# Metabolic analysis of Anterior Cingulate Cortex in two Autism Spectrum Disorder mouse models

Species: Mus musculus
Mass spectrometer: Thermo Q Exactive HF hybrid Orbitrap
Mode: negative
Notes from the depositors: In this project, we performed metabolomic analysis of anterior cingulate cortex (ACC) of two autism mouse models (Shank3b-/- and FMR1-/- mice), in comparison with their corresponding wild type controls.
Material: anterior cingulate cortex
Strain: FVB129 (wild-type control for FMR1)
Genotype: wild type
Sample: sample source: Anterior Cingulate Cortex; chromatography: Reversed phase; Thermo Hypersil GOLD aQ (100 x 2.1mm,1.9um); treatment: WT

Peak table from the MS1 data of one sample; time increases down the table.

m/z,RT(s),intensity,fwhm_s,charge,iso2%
433.9307,67,1.9e5,3,-,-
116.9495,67,1.9e5,4,-,-
300.9281,67,1.8e5,4,-,-
283.9144,67,1.6e5,4,-,-
250.9329,67,1.6e5,4,-,-
156.9451,67,1.5e5,6,-,-
279.9376,67,1.4e5,3,-,-
241.2177,67,1.3e5,35,-,-
175.9530,67,9.6e4,3,-,-
415.9204,67,9.3e4,3,-,-
213.8995,67,6.1e5,3,-,-
249.9535,67,6.0e5,4,-,-
261.0734,67,5.0e5,5,-,-
344.9073,67,4.7e5,3,-,-
168.9115,67,3.0e5,3,-,-
212.9016,67,2.8e5,3,-,-
331.0091,67,2.8e5,4,-,-
257.0785,67,2.8e5,4,-,-
169.9095,67,2.4e5,4,-,-
345.9045,67,2.2e5,3,-,-
523.0362,67,2.0e5,3,-,-
229.0470,67,1.9e5,4,-,-
578.9028,67,1.7e5,4,-,-
380.9619,67,1.6e5,3,-,-
185.8780,67,1.6e5,3,-,-
338.0671,67,1.2e5,4,-,-
498.9354,67,1.1e5,3,-,-
332.1109,67,1.1e5,3,-,-
273.0025,67,9.5e4,3,-,-
232.9400,68,8.8e5,4,-,-
423.9835,68,8.7e5,3,-,-
401.0514,68,5.9e5,4,-,-
291.9767,68,5.7e5,3,-,-
290.9459,68,5.2e5,4,-,-
184.9551,68,5.1e5,4,-,-
211.9661,68,3.8e5,3,-,-
248.9555,68,3.2e5,3,-,-
247.0577,68,3.0e5,4,-,-
318.9748,68,2.7e5,3,-,-
100.9340,68,2.0e5,6,-,-
